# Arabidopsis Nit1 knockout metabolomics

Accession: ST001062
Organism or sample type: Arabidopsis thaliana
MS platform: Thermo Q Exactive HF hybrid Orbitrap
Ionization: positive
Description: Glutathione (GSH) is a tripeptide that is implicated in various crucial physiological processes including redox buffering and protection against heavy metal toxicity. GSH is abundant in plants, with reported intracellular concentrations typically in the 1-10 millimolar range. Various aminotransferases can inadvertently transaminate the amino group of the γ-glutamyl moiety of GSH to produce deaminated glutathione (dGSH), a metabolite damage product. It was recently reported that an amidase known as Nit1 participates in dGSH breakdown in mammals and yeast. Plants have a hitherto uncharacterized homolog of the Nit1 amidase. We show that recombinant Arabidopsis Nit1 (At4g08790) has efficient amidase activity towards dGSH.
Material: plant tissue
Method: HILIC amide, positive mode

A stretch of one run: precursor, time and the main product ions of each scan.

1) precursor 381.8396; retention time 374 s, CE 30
220.1175:100 81.8401:93 61.4707:92

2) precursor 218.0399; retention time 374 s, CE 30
144.9964:27 114.0914:100 95.0492:22

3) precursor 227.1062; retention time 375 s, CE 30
196.0640:100

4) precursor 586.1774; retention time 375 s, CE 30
391.1201:6 196.0640:100

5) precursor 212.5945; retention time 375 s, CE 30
196.0636:100 60.2414:9 55.3301:9

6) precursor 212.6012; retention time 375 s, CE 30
196.0640:100 176.1134:10 63.7041:8 54.6783:9 54.4234:9

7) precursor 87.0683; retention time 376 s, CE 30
84.6145:100 71.0771:82 55.3450:66 53.8565:63

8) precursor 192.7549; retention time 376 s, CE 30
130.0926:100 96.3708:96 81.3700:90 70.0200:77 69.3819:88 66.7893:97

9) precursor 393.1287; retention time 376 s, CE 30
198.0593:78 197.0672:10 196.0640:100

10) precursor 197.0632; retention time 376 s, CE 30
197.0668:100 153.0412:1 115.0949:3 101.0792:5 100.0758:2

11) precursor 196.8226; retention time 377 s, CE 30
153.0410:19 152.0376:11 115.0949:49 108.0111:9 101.0792:100 100.0758:42

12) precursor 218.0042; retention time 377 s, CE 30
114.0913:100
